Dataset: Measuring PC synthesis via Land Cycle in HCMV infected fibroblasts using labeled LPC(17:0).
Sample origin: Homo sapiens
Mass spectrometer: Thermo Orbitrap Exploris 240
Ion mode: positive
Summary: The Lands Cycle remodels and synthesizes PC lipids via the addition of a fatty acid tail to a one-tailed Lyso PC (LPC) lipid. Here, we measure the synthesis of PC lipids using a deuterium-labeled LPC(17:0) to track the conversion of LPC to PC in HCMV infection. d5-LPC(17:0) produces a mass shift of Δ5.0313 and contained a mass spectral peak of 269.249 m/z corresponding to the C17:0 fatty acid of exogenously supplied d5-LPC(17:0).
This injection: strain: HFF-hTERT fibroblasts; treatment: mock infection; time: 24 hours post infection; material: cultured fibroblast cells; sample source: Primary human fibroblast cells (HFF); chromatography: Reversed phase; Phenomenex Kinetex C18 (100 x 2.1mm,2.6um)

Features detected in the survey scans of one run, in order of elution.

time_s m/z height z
493 762.5583 2.9e5 1
493 1185.7987 2.3e5 1
493 694.4962 2.1e5 1
493 1347.8830 1.9e5 -
493 986.7497 1.2e5 1
493 586.4523 9.3e4 -
493 824.5529 8.7e4 -
493 656.6187 8.0e5 1
493 607.3897 5.6e5 1
493 766.6555 3.6e5 1
493 762.6277 3.0e5 1
493 327.2893 2.4e5 -
493 1427.0199 2.2e5 -
493 753.4242 2.0e5 -
493 577.5563 2.0e5 -
493 612.5476 1.7e5 -
493 1239.9261 1.5e5 -
493 761.7124 1.4e5 -
493 285.2425 1.4e5 -
493 582.5116 1.3e5 -
493 542.5184 1.3e5 -
493 900.8035 1.1e5 -
493 694.7193 9.5e4 -
493 725.5364 7.4e4 -
494 660.5926 4.9e5 1
494 774.5395 3.9e5 1
494 865.6517 3.3e5 -
494 593.5977 3.3e5 1
494 776.6701 3.2e5 -
494 885.7864 3.0e5 1
494 652.6716 2.9e5 -
494 604.6031 1.6e5 -
495 771.6371 1.4e5 -
495 587.5485 1.3e5 -
495 847.6657 1.3e5 -
495 818.5927 1.2e5 -
495 797.6516 1.0e5 -
495 816.5736 8.7e4 -
495 838.5585 8.6e4 -
496 825.6849 7.7e5 1
